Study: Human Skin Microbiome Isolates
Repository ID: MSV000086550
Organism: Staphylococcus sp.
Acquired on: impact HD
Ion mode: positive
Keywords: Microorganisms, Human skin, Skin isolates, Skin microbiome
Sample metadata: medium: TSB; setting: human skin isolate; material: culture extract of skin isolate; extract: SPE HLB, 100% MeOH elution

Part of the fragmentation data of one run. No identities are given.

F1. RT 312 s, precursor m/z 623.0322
269.924 5
287.937 5
289.931 8
290.915 5
291.927 5
329.950 5
331.945 13
333.939 4
351.952 10
353.948 6
373.957 5
393.964 25
413.971 16
415.966 14
455.984 22
457.979 7
475.991 22
477.985 41
540.004 100
541.006 9
558.016 34
623.032 81

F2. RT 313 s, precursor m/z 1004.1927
86.070 5
120.056 7
133.038 6
167.002 4
189.070 4
212.087 22
247.091 6
310.090 5
327.118 20
344.149 100
345.147 16
362.093 9
509.178 10
608.237 6
644.271 10
1004.195 14

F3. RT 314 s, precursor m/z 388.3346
70.038 4
88.049 8
110.042 3
114.068 10
129.077 4
130.027 4
132.079 67
148.990 6
176.989 3
283.251 100
284.254 22
388.338 11

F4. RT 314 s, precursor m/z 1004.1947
120.056 11
212.088 25
247.086 13
327.118 19
344.147 100
345.149 21
362.092 11
481.166 5
509.175 10
530.224 6
644.259 7
1001.996 5
1004.192 13

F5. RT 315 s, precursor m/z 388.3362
70.038 4
88.049 5
114.068 9
115.070 5
130.981 5
132.080 62
148.993 6
150.091 11
157.084 4
176.993 6
225.029 8
283.251 100
284.255 18

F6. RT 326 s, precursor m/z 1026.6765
86.069 11
199.164 10
227.161 26
326.233 7
328.178 15
342.219 69
343.224 12
360.206 7
441.265 54
442.267 10
455.306 100
456.311 25
459.275 14
554.355 8
568.395 76
569.399 22
572.363 9
667.462 37
668.465 19
685.451 67
686.453 28
687.456 8

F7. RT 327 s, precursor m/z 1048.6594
342.222 1
455.313 1
463.255 1
685.448 1
707.435 4
708.431 2
804.482 3
805.479 2
806.482 1
935.576 2
936.574 1
1048.659 100

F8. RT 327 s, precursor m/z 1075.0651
86.070 12
261.134 18
370.254 18
403.118 15
441.265 36
442.269 15
483.341 64
484.343 14
516.211 16
517.213 9
554.351 10
590.320 12
596.431 47
597.433 23
695.493 56
696.499 20
703.408 100
704.410 50
705.397 11
923.610 13
1071.650 18
1072.652 16

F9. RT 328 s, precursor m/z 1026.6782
86.068 10
227.161 24
229.105 7
245.170 8
326.236 10
328.177 15
342.220 74
343.221 20
360.205 8
441.265 54
442.270 9
455.309 100
456.309 30
459.276 14
554.350 10
568.394 75
569.398 19
572.363 11
667.462 34
668.471 13
685.449 60
686.454 29

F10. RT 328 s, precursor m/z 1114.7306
199.163 9
227.160 15
326.234 9
328.179 8
356.234 53
357.237 13
441.267 66
442.266 13
469.322 100
470.326 29
533.317 9
554.353 11
582.411 80
583.414 30
646.401 9
681.478 36
682.483 21
741.479 11
759.486 75
760.491 29
1096.723 8
1097.714 8

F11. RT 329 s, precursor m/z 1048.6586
707.439 6
804.476 7
805.466 3
935.560 3
936.582 3
1047.020 3
1048.659 100

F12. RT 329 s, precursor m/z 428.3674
69.044 2
70.037 3
83.058 3
93.043 2
95.058 4
109.077 3
110.045 3
123.093 3
148.993 2
169.116 2
309.268 100
310.271 30
311.279 6
428.369 11

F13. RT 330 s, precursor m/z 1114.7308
86.069 10
206.122 9
227.160 23
326.235 11
328.176 11
356.236 65
357.238 17
434.241 11
441.264 64
442.268 18
469.323 100
470.327 33
471.329 9
533.319 14
582.411 79
583.418 30
681.480 36
682.486 11
741.491 10
759.491 62
760.492 25
1096.715 11

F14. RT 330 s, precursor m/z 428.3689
83.058 3
84.054 3
86.033 2
95.057 3
97.078 3
261.120 3
309.268 100
310.273 25
311.280 3
428.370 8

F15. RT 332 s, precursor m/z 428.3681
84.053 6
129.078 6
130.980 7
301.111 6
309.267 100
310.270 19
311.281 8
428.368 13

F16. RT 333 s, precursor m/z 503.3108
70.037 4
129.078 5
217.122 4
252.123 4
311.284 19
312.284 8
389.236 12
390.246 4
441.300 6
459.322 7
501.330 15
503.309 100

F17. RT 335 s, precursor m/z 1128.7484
227.161 23
326.233 9
328.174 13
370.251 61
371.254 11
441.265 67
442.268 18
483.339 100
484.343 34
533.316 14
554.350 10
596.427 94
597.427 26
646.401 14
695.499 59
696.501 22
741.475 11
759.489 85
760.492 28
761.495 9
1110.736 11
1111.746 9

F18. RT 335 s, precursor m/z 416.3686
81.042 2
85.072 4
86.069 2
95.059 3
97.074 4
119.061 3
283.251 100
284.255 29
285.257 4
297.267 79
298.270 29
299.279 2
416.372 9

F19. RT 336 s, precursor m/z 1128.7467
199.165 11
227.161 19
326.234 10
328.176 18
370.251 74
371.254 16
416.233 10
434.245 10
441.266 58
442.269 18
483.340 100
484.343 31
533.318 13
596.426 84
597.433 26
646.403 11
695.497 41
696.500 21
741.479 10
759.489 72
760.490 36
923.616 9

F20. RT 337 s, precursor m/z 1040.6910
227.161 21
245.173 8
326.235 10
328.179 13
356.234 66
357.239 9
360.204 9
441.267 47
442.268 12
459.275 13
469.323 100
470.325 28
471.329 7
554.353 11
572.361 10
582.411 73
583.414 27
667.439 7
681.481 41
682.482 14
685.451 76
686.454 34

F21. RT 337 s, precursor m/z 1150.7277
760.537 1
781.471 4
782.477 2
832.509 3
833.511 1
834.500 1
1150.729 100

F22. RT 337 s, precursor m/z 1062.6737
86.070 1
159.072 2
229.102 1
231.062 3
302.105 3
303.106 1
399.125 1
417.137 5
418.138 1
483.236 1
502.229 2
530.224 4
531.227 2
643.311 3
689.282 1
707.435 4
708.442 2
818.489 4
833.944 1
949.588 2
950.613 1
1062.673 100

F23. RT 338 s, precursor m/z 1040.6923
86.069 11
199.163 9
227.161 30
229.103 7
326.234 10
328.177 18
356.235 71
357.238 13
360.205 6
441.266 49
442.269 14
459.276 13
469.323 100
470.327 26
554.352 10
572.364 12
582.410 72
583.415 25
681.480 34
682.484 13
685.450 71
686.452 25

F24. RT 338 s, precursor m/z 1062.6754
159.071 1
199.166 1
231.068 2
302.104 2
303.107 1
417.140 3
418.141 1
469.329 1
502.238 1
530.223 3
531.228 1
594.354 1
643.310 1
707.430 6
708.436 2
709.433 1
818.493 4
819.499 1
949.591 2
950.593 1
1060.666 1
1062.674 100

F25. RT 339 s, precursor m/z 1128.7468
86.070 13
206.122 13
227.161 26
328.181 17
370.251 72
371.252 11
416.235 11
441.263 61
442.263 23
483.339 100
484.351 22
533.317 11
554.352 11
596.425 82
597.430 26
646.404 13
695.492 42
696.499 25
759.486 67
760.487 22
923.606 12
1110.726 16

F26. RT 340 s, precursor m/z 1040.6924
86.069 9
199.163 10
227.161 28
245.172 8
326.234 10
328.178 16
356.236 73
357.238 14
360.204 9
441.265 55
442.270 8
459.277 10
469.323 100
470.327 27
554.353 9
572.362 10
582.410 66
583.415 22
681.479 31
682.487 13
685.451 59
686.453 20

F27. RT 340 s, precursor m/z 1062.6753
86.070 1
227.160 1
302.109 1
399.125 1
417.137 3
439.121 1
502.232 1
530.225 3
583.396 1
643.318 1
707.431 4
708.434 2
746.518 1
818.496 3
819.496 2
836.479 1
926.468 1
949.585 2
950.601 1
1044.659 1
1060.682 2
1062.674 100

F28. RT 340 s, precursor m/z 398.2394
207.090 5
283.249 8
396.157 5
396.213 5
398.239 100

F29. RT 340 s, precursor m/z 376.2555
86.033 30
98.032 4
117.047 25
119.062 60
120.060 7
129.049 6
129.081 6
131.062 17
138.070 5
143.064 11
145.080 100
146.083 16
157.081 8
159.097 86
160.099 10
171.098 10
185.114 24
186.119 4
249.149 7
270.174 5
374.305 3
376.255 41

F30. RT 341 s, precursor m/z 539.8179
136.057 9
169.115 12
226.140 14
263.127 15
283.252 11
311.283 14
326.163 7
340.312 33
341.315 8
362.196 9
381.735 17
382.233 11
418.227 8
441.208 13
474.264 12
483.273 22
483.774 15
497.276 100
498.276 30
499.281 9
537.307 12
539.817 18
